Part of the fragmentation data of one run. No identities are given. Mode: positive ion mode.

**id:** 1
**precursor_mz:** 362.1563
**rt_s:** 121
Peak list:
163.073(999)
247.128(826)
362.162(807)
183.119(692)
344.145(692)
327.219(653)
150.059(634)
133.965(557)
105.035(519)
226.132(519)
161.992(500)
170.984(480)
205.084(461)
245.150(461)

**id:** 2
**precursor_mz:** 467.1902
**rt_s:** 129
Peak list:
467.194(999)
465.184(137)
334.982(113)
243.007(110)
143.073(92)
223.027(89)
215.136(86)
201.099(83)
319.193(83)
147.098(78)
395.094(78)
450.184(78)
129.099(72)
220.015(72)

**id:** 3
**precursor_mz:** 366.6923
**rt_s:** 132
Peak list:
365.138(999)
289.053(108)
347.172(87)
120.078(52)
173.131(51)
209.038(46)
263.061(46)
140.044(44)
248.151(44)
267.136(44)
322.127(41)
139.018(39)
206.037(39)
220.010(39)

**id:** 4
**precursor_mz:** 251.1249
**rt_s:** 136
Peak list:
251.126(999)
121.098(136)
179.001(73)
84.955(71)
175.101(68)
192.081(63)
228.089(63)
167.975(60)
221.045(60)
220.079(58)
217.031(50)

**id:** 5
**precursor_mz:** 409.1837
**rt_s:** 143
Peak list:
409.184(999)
407.190(340)
407.090(97)
404.706(88)
247.047(76)
348.119(76)
391.201(76)
398.689(76)
163.076(71)
210.967(71)
250.109(71)
379.162(67)
380.084(67)
165.053(64)

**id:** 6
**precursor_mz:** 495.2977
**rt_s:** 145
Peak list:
495.296(999)
493.278(169)
283.156(125)
84.081(100)
321.669(97)
192.062(94)
361.183(94)
422.227(94)
465.768(94)
284.025(85)
393.189(85)
118.080(81)
181.048(81)
202.054(81)

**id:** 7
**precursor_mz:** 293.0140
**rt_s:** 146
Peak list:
293.016(999)
241.134(94)
150.085(72)
176.105(64)
84.078(62)
149.095(62)
269.035(62)
209.129(59)
257.156(59)
177.087(57)
111.080(52)
269.087(50)
163.028(47)
291.183(47)

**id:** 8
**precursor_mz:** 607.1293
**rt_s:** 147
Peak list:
337.105(999)
338.114(222)
604.360(88)
177.999(81)
604.697(79)
600.320(69)
266.175(63)
295.158(59)
163.068(58)
149.056(56)
561.950(56)
183.030(54)
537.146(54)
398.442(52)

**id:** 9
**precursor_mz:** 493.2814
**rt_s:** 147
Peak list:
493.282(999)
464.248(131)
322.144(92)
420.173(69)
434.124(69)
130.085(64)
387.680(64)
172.957(62)
352.943(60)
449.161(60)
182.078(57)
409.172(57)
216.100(55)
353.169(55)

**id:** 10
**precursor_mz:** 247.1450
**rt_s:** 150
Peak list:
247.146(999)
210.102(821)
229.203(507)
203.094(399)
119.047(248)
112.108(215)
130.139(195)
129.124(184)
155.121(184)
156.119(111)
113.068(105)
197.017(102)
219.078(99)
105.067(96)

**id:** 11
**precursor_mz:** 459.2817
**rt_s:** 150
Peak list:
133.083(999)
89.055(908)
459.288(775)
177.112(309)
353.229(176)
416.137(130)
328.216(114)
203.044(111)
377.234(111)
457.255(101)
389.156(98)
311.210(94)
261.152(91)
177.142(88)

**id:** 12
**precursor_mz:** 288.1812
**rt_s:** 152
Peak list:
174.075(999)
288.182(976)
128.068(960)
156.063(706)
101.055(230)
243.188(105)
100.072(97)
192.168(92)
196.102(81)
99.076(78)
129.072(78)
138.053(76)
265.144(73)
157.066(63)

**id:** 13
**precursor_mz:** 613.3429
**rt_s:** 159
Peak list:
613.341(999)
181.048(54)
594.202(33)
184.071(32)
337.078(31)
286.688(31)
221.128(29)
405.117(28)
462.145(27)
564.195(27)
494.792(26)
521.159(26)
384.123(25)
346.198(24)

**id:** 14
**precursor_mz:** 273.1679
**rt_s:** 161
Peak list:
273.169(999)
165.989(121)
222.075(108)
192.992(85)
243.128(82)
247.084(79)
83.018(69)
201.050(69)
232.921(69)
240.017(69)
267.053(69)
155.106(65)
156.932(65)
193.157(65)

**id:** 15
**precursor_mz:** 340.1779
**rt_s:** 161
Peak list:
338.107(999)
340.178(410)
297.093(117)
337.105(113)
183.104(75)
191.025(75)
269.039(75)
111.069(66)
257.080(66)
177.113(63)
129.967(61)
228.968(61)
232.079(61)
271.087(59)

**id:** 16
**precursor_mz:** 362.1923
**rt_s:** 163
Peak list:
362.192(999)
243.097(90)
102.045(73)
360.191(73)
205.087(66)
294.073(63)
216.140(59)
143.073(53)
210.124(53)
341.120(53)
156.096(51)
199.150(51)
89.056(48)
334.034(46)

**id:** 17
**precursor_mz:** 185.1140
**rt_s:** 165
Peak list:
185.115(999)
163.113(235)
173.067(123)
175.145(119)
144.056(95)
161.973(95)
112.953(89)
118.928(85)
141.959(82)
133.043(75)
154.056(72)
167.108(65)
107.051(61)
115.962(61)

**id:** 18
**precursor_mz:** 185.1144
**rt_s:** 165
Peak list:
185.113(999)
127.088(111)
163.114(105)
95.014(83)
139.071(81)
145.105(70)
181.128(70)
142.956(64)
183.068(60)
159.969(58)
131.047(55)
121.097(43)
150.968(43)
163.076(41)

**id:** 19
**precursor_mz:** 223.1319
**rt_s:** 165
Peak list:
149.055(999)
172.994(756)
219.944(609)
199.979(561)
201.000(536)
123.075(512)
197.019(512)
120.981(487)
218.993(487)
152.107(463)

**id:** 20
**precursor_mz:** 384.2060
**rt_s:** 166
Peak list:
384.208(999)
382.197(173)
339.824(121)
126.079(118)
291.144(109)
363.194(109)
163.076(106)
326.077(106)
153.086(88)
168.139(88)
341.062(88)
290.136(85)
297.069(85)
308.194(85)

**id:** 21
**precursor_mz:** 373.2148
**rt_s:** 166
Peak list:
211.168(999)
193.157(308)
135.113(185)
343.098(125)
166.093(114)
319.139(109)
119.086(104)
316.171(100)
123.119(86)
199.182(86)
212.173(86)
244.017(86)
137.100(83)
151.095(83)

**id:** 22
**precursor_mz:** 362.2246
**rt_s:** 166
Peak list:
282.122(999)
360.170(516)
133.086(494)
164.075(483)
139.105(451)
292.176(408)
221.059(387)
133.102(365)
142.094(344)
166.095(344)
235.146(344)
132.080(333)
114.100(311)
166.119(311)

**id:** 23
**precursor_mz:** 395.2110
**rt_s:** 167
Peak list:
395.207(999)
393.199(160)
89.058(138)
211.094(108)
166.089(101)
144.076(88)
304.172(75)
263.078(73)
329.152(73)
177.108(69)
254.142(63)
360.223(63)
199.123(60)
234.828(60)

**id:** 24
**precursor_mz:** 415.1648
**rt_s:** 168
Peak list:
415.163(999)
263.080(708)
245.070(482)
166.087(202)
370.172(149)
89.056(131)
133.086(116)
177.110(110)
211.080(110)
227.059(94)
396.126(88)
131.090(81)
282.109(81)
408.709(81)

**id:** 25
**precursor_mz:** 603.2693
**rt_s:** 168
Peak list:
415.162(999)
245.071(318)
416.162(196)
227.057(160)
291.121(148)
425.240(148)
263.080(129)
447.771(97)
85.024(85)
251.125(85)
417.169(82)
549.619(82)
266.158(80)
600.727(80)

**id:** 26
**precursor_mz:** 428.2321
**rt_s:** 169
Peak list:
428.230(999)
180.100(131)
305.188(97)
405.707(54)
425.736(50)
400.727(45)
401.204(45)
298.679(44)
177.154(41)
297.100(40)
425.707(40)
426.682(39)
298.134(35)
199.057(34)

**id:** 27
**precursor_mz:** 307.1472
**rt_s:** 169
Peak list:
307.150(999)
305.131(201)
245.142(131)
180.099(128)
305.266(119)
195.005(117)
222.023(102)
83.081(96)
287.142(93)
238.992(84)
278.102(79)
81.068(76)
183.080(76)
281.089(76)

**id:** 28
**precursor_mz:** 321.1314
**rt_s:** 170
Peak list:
321.134(999)
319.142(120)
319.181(120)
214.087(115)
267.065(107)
195.057(85)
136.041(80)
286.030(80)
219.074(75)
177.025(72)
263.911(72)
105.021(69)
139.029(69)
234.088(69)

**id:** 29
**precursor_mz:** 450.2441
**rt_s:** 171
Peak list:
450.246(999)
447.739(136)
447.234(109)
291.163(95)
394.656(71)
265.136(64)
144.077(60)
305.171(60)
204.108(59)
441.180(59)
284.685(57)
334.096(57)
232.144(55)
228.147(53)

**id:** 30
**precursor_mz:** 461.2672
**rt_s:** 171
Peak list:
133.084(999)
89.055(649)
188.101(563)
210.117(467)
166.092(381)
144.078(343)
177.117(330)
221.139(326)
459.257(281)
450.272(199)
87.039(179)
150.058(165)
199.126(134)
243.159(130)

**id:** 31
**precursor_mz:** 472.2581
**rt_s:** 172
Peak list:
472.255(999)
469.255(101)
229.159(86)
166.094(57)
210.114(42)
180.104(36)
177.113(35)
133.086(31)
331.148(31)
421.180(31)
361.120(31)
144.073(30)
167.091(30)
469.768(30)

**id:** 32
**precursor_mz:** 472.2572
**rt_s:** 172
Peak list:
472.256(999)
133.084(221)
89.055(185)
469.236(178)
177.104(129)
469.751(124)
469.290(120)
155.103(106)
441.190(99)
166.092(97)
398.344(95)
432.270(95)
274.124(88)
423.153(74)

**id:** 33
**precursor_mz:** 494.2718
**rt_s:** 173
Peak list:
494.271(999)
491.264(110)
492.279(90)
483.781(63)
491.772(58)
89.055(52)
492.194(51)
133.084(48)
295.079(48)
473.232(48)
483.263(47)
303.171(43)
177.113(37)
166.087(37)

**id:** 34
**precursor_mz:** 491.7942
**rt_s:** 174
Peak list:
133.084(999)
210.114(591)
218.037(578)
344.192(473)
147.069(460)
165.120(434)
365.047(434)
230.161(421)
459.034(421)
89.056(407)
488.597(407)
489.305(407)
180.103(394)
450.203(394)

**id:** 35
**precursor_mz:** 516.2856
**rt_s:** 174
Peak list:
516.284(999)
133.100(37)
233.081(32)
513.775(31)
319.147(31)
393.868(30)
223.010(29)
332.654(26)
470.678(26)
514.305(26)
511.552(25)
283.149(24)
333.140(24)
353.030(23)

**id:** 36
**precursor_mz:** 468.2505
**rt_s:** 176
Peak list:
468.252(999)
344.175(628)
345.183(321)
273.071(282)
229.049(229)
149.055(212)
261.104(184)
466.202(165)
230.072(131)
285.158(131)
361.119(131)
465.213(131)
285.091(126)
255.064(123)

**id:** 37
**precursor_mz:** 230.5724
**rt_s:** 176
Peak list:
105.030(999)
197.012(338)
207.055(231)
215.023(216)
163.025(198)
149.058(194)
179.001(193)
160.991(170)
106.034(127)
145.015(105)
181.039(93)
150.064(92)
225.066(73)
180.002(59)

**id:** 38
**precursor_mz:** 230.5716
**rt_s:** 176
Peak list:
105.030(999)
179.001(363)
197.011(349)
215.022(290)
149.058(259)
207.054(216)
145.015(200)
106.032(144)
160.991(133)
150.063(99)
225.067(93)
163.027(88)
208.054(60)
198.014(48)

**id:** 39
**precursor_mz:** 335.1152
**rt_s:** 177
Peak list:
230.069(999)
231.071(41)
179.002(31)
285.062(30)
313.060(29)
163.024(28)
215.026(27)
106.038(26)
232.071(25)
303.134(25)
225.069(23)
267.054(21)
197.012(20)
105.031(18)

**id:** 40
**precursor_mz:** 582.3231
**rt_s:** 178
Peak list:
582.320(999)
579.845(173)
102.062(130)
580.336(95)
267.157(93)
562.296(88)
579.205(86)
221.138(85)
89.057(83)
133.086(81)
579.272(80)
337.111(74)
254.136(66)
464.786(66)

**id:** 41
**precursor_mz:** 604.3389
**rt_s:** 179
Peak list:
604.334(999)
133.083(114)
601.318(92)
337.104(67)
126.090(48)
363.069(46)
415.074(46)
593.338(46)
602.369(46)
365.153(42)
221.140(41)
439.119(41)
601.737(41)
80.052(40)

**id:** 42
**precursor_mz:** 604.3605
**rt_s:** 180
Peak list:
133.083(999)
177.111(855)
168.109(520)
89.060(496)
601.289(352)
601.330(296)
602.328(288)
90.061(280)
381.171(280)
420.158(280)
303.162(272)
133.104(264)
506.240(248)
123.075(240)

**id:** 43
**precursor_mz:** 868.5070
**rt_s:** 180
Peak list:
868.502(999)
577.146(111)
600.500(101)
245.161(96)
365.161(96)
599.080(92)
720.161(92)
865.041(89)
143.067(87)
299.137(87)
481.713(84)
302.694(82)
630.048(82)
123.081(79)

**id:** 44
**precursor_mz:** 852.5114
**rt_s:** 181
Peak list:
852.510(999)
233.073(57)
756.332(48)
668.580(42)
818.095(42)
784.080(39)
591.321(33)
803.484(33)
351.212(32)
591.034(31)
637.564(31)
671.460(30)
273.148(29)
277.098(29)

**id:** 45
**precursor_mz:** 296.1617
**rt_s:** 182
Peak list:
124.072(999)
296.162(999)
125.080(945)
126.085(344)
250.950(153)
283.154(150)
164.070(126)
272.132(120)
285.163(120)
267.157(114)
266.153(108)
280.166(105)
110.055(99)
225.130(96)

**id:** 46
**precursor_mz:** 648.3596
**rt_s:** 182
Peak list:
337.105(999)
648.358(158)
133.086(157)
338.107(138)
265.165(75)
89.055(66)
177.111(63)
102.064(59)
155.101(51)
221.140(45)
539.203(44)
286.163(42)
124.081(41)
506.461(39)

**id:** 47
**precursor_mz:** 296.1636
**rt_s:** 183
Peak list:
124.073(999)
126.089(893)
125.081(690)
285.160(526)
83.081(365)
225.137(226)
283.140(207)
284.145(166)
271.142(158)
166.082(149)
211.122(147)
212.132(122)
167.103(108)
132.079(104)

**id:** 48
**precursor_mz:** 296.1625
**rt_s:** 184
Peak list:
124.073(999)
125.082(969)
126.087(620)
296.162(472)
283.145(354)
225.138(261)
285.155(231)
153.095(202)
287.154(197)
164.068(187)
190.118(187)
214.105(187)
132.081(177)
249.089(167)

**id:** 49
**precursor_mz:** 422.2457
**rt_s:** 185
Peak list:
422.243(999)
298.166(770)
283.028(117)
281.136(115)
412.783(112)
259.094(90)
270.082(90)
279.118(87)
371.652(85)
420.271(85)
293.097(72)
181.086(70)
301.979(67)
334.104(67)

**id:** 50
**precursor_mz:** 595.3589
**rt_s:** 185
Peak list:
593.330(999)
344.171(625)
592.322(494)
343.166(368)
468.248(218)
345.176(193)
469.253(161)
470.262(133)
285.159(43)
591.318(38)
467.247(35)
164.068(31)
282.086(30)
471.271(25)

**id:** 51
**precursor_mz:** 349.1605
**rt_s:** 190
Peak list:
349.161(999)
149.064(66)
310.008(58)
329.019(57)
319.050(52)
312.840(51)
333.127(51)
97.097(48)
229.139(45)
254.102(44)
331.237(44)
311.248(41)
156.045(38)
234.115(38)

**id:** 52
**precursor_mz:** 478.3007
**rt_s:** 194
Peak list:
478.299(999)
380.331(243)
381.334(126)
398.336(106)
399.351(102)
475.230(79)
323.194(52)
267.052(42)
275.145(42)
327.157(42)
400.051(42)
380.254(41)
458.217(41)
185.091(36)

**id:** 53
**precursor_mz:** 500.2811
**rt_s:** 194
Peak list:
500.281(999)
463.269(83)
498.336(83)
337.112(77)
497.217(73)
333.145(72)
210.096(66)
485.251(64)
319.264(62)
378.714(62)
422.741(62)
173.107(60)
378.909(60)
380.295(58)

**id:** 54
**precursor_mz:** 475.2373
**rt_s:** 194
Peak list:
475.232(999)
380.331(491)
398.341(428)
415.216(333)
397.206(312)
233.082(291)
369.204(270)
379.203(254)
422.208(248)
381.338(222)
219.098(217)
381.825(217)
457.212(211)
159.077(201)

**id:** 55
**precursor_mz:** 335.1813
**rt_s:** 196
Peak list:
335.186(999)
149.057(192)
333.101(110)
333.205(77)
150.056(69)
270.132(62)
215.009(59)
315.213(59)
135.076(55)
192.104(53)
289.194(53)
84.077(52)
239.964(52)
109.097(50)

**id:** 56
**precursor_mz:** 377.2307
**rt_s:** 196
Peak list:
377.232(999)
375.179(139)
357.138(93)
345.703(79)
229.107(69)
330.228(67)
149.064(60)
325.141(60)
137.066(58)
193.117(58)
261.183(58)
297.152(58)
375.058(58)
161.124(56)

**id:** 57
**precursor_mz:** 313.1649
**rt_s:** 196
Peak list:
149.057(999)
313.165(271)
105.028(122)
277.083(64)
311.108(58)
311.219(55)
152.108(53)
275.198(53)
237.117(51)
83.084(50)
294.221(47)
311.248(47)
241.076(45)
155.105(42)

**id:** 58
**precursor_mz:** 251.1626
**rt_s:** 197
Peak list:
251.162(999)
198.031(67)
225.043(58)
216.989(56)
233.133(56)
135.100(54)
230.048(54)
216.017(52)
105.027(50)
174.060(50)
217.159(48)
232.071(42)
148.006(38)
109.020(36)

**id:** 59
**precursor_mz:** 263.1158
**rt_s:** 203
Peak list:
261.110(999)
263.113(266)
214.218(15)
189.062(12)
105.031(11)
157.984(11)

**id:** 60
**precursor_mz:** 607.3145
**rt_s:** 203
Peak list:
387.207(999)
291.169(950)
607.319(892)
166.085(886)
273.159(632)
303.176(586)
369.197(556)
366.135(449)
180.100(324)
305.142(321)
293.186(278)
365.142(272)
292.173(247)
262.119(199)

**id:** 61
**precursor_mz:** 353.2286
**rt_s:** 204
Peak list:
353.232(999)
351.215(203)
147.114(84)
269.111(84)
95.048(81)
131.083(81)
97.100(78)
351.176(78)
153.089(75)
315.238(75)
343.159(75)
331.062(72)
179.074(69)
232.166(69)

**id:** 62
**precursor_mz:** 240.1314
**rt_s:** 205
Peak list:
163.074(999)
105.030(178)
117.088(107)
164.078(81)
123.041(21)
99.078(17)
106.033(15)
118.093(12)

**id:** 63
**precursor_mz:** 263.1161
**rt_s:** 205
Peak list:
261.110(999)
263.115(285)
189.162(17)
235.001(17)
261.169(14)
140.074(14)

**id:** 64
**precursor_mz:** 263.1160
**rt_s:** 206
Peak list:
261.109(999)
263.117(271)
244.128(17)
184.997(16)
180.086(13)
253.146(13)
189.051(13)
105.067(12)
224.063(12)
247.058(12)

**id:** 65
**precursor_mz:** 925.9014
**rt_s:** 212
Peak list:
925.906(999)
237.125(946)
116.069(781)
796.335(313)
711.259(292)
238.120(271)
265.128(255)
234.079(250)
857.605(250)
921.491(244)
922.003(244)
923.538(218)
596.348(213)
618.974(213)

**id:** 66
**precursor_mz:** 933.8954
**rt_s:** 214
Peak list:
933.895(999)
237.128(417)
116.068(395)
229.152(299)
874.133(226)
323.078(214)
779.338(214)
147.104(203)
171.108(203)
409.187(203)
913.422(197)
929.148(197)
265.104(192)
902.124(192)

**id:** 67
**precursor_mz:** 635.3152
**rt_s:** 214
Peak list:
345.146(999)
303.174(283)
346.157(128)
633.343(98)
597.391(84)
510.217(75)
155.107(71)
632.271(71)
219.080(69)
312.130(69)
393.253(69)
281.142(65)
498.193(65)
372.216(63)

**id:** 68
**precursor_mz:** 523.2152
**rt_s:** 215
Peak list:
523.217(999)
463.191(255)
464.200(133)
521.322(100)
403.173(81)
503.339(65)
329.996(61)
143.087(53)
521.285(52)
504.352(49)
111.080(45)
293.212(45)
336.194(45)
122.027(42)

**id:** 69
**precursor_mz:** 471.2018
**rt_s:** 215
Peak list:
471.206(999)
425.199(271)
427.202(269)
161.062(183)
469.247(145)
357.287(129)
426.195(129)
175.111(124)
241.108(124)
195.119(113)
338.107(113)
184.081(107)
453.241(107)
383.181(105)

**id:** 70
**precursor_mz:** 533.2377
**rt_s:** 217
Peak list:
533.242(999)
531.305(332)
161.058(323)
515.231(244)
411.212(232)
245.119(229)
455.204(229)
369.218(227)
213.127(182)
385.203(177)
261.113(172)
249.112(165)
368.180(158)
243.097(153)

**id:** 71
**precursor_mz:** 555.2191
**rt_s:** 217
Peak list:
555.224(999)
516.317(206)
337.111(203)
553.307(157)
180.099(136)
338.111(119)
233.157(116)
129.056(113)
381.218(113)
139.087(110)
534.320(110)
552.306(99)
495.198(96)
515.968(96)

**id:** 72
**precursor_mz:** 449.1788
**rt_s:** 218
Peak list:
449.182(999)
447.270(82)
447.240(55)
241.173(49)
447.213(47)
242.057(45)
429.293(44)
429.336(42)
424.807(35)
249.145(34)
389.703(34)
423.174(32)
431.003(32)
431.276(32)

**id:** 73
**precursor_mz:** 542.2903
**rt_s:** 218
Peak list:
162.111(999)
542.296(234)
483.212(224)
337.104(183)
381.192(137)
508.283(130)
540.364(122)
163.113(119)
540.302(92)
291.161(86)
484.214(86)
249.143(84)
342.072(84)
194.092(81)

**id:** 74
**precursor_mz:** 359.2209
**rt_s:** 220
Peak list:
359.222(999)
357.241(146)
105.031(77)
149.058(70)
193.051(67)
257.037(62)
263.045(60)
163.100(56)
342.139(56)
317.162(53)
86.028(49)
210.021(49)
155.029(47)
319.041(47)

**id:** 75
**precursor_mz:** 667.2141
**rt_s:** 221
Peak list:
353.102(999)
337.105(679)
354.101(185)
338.115(105)
355.118(43)
622.025(35)
337.066(33)
283.775(25)
330.227(24)
185.131(23)
356.114(23)
646.362(23)
664.707(23)
464.123(21)

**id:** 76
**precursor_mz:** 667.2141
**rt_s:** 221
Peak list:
353.100(999)
337.108(466)
354.106(196)
338.104(102)
437.269(72)
340.221(62)
622.036(56)
189.154(47)
284.062(47)
339.117(47)
479.262(47)
249.063(45)
569.120(45)
247.118(43)

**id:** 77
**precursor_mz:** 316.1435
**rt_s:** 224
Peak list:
149.058(999)
180.101(262)
150.059(91)
303.173(88)
105.031(78)
81.075(40)
294.141(30)
242.070(27)
193.091(26)
300.068(26)
223.052(23)
241.114(23)
155.002(22)
204.033(22)

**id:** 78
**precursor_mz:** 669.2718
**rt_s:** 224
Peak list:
337.106(999)
353.101(604)
669.276(485)
338.103(154)
609.254(151)
287.165(107)
354.108(102)
509.756(63)
259.164(58)
502.707(58)
335.218(55)
202.119(53)
489.210(53)
474.122(50)

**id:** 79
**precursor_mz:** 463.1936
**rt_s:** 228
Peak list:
463.197(999)
300.099(100)
461.345(63)
269.200(61)
364.654(61)
443.329(61)
136.110(59)
425.289(57)
97.063(55)
193.125(55)
460.323(55)
290.215(53)
341.148(53)
440.092(52)

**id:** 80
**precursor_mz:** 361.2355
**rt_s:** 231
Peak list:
361.236(999)
139.037(116)
173.131(69)
355.173(69)
334.926(67)
251.096(65)
344.231(63)
155.098(61)
359.137(59)
195.027(55)
329.220(55)
340.155(53)
356.172(53)
241.009(50)

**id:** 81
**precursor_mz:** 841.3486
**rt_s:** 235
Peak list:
841.343(999)
781.324(275)
782.328(126)
449.291(95)
839.530(75)
184.089(62)
413.276(60)
421.162(59)
457.739(59)
526.739(59)
679.977(59)
837.499(59)
361.093(57)
447.239(56)

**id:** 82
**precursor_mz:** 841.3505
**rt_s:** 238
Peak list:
841.361(999)
839.472(162)
721.306(146)
650.068(133)
481.236(123)
498.203(114)
421.168(107)
839.334(104)
109.067(97)
391.279(97)
812.304(97)
782.307(94)
189.122(91)
706.812(91)

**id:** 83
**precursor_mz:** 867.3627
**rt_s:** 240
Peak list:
867.361(999)
453.173(109)
437.189(97)
305.196(63)
808.340(60)
807.336(55)
669.311(48)
865.404(47)
641.802(43)
851.160(43)
789.994(42)
610.846(40)
391.111(39)
458.478(39)

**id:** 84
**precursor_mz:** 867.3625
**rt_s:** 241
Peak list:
867.362(999)
437.193(120)
808.360(79)
631.327(71)
438.199(69)
807.332(69)
562.375(64)
507.233(61)
708.922(61)
823.490(58)
747.326(56)
800.465(56)
799.339(54)
306.208(53)

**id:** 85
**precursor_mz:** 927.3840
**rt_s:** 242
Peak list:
927.379(999)
867.368(252)
868.374(74)
291.208(62)
437.198(60)
822.797(53)
567.262(50)
499.144(46)
750.233(45)
807.342(45)
177.093(41)
217.097(40)
293.128(40)
414.150(40)

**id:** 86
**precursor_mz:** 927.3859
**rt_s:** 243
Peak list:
927.382(999)
868.360(200)
867.365(178)
232.131(115)
381.223(115)
304.195(101)
345.225(90)
556.014(90)
551.334(88)
884.979(88)
145.049(85)
908.690(85)
493.307(79)
255.127(77)

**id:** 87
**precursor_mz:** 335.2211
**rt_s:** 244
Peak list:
335.222(999)
149.044(93)
302.114(81)
257.020(74)
324.168(67)
333.221(60)
315.142(58)
178.998(56)
204.054(56)
229.026(53)
253.114(46)
310.919(44)
160.991(39)
293.148(39)

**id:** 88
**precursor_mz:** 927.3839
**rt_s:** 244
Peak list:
927.379(999)
867.356(364)
868.364(253)
535.294(114)
536.297(99)
807.340(89)
99.048(86)
444.182(83)
516.623(83)
233.127(81)
390.226(81)
438.236(81)
451.244(81)
282.171(78)

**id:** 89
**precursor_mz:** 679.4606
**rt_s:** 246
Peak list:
365.136(999)
679.466(679)
337.108(507)
366.144(256)
363.118(130)
287.163(120)
338.104(108)
650.214(80)
358.282(78)
211.201(68)
293.143(68)
406.198(68)
548.496(68)
365.275(66)

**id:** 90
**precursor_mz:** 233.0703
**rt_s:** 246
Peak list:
209.070(999)
175.149(647)
105.030(558)
171.115(470)

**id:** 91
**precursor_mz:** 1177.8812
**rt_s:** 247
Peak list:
785.592(999)
357.280(922)
786.594(534)
358.283(263)
375.291(254)
787.600(135)
767.578(68)
376.293(58)
339.269(44)
768.584(32)
788.602(32)
393.302(30)
359.287(20)
243.210(12)

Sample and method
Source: Homo sapiens
Acquired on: maXis
Run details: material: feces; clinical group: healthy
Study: DrugMetabolism
Accession: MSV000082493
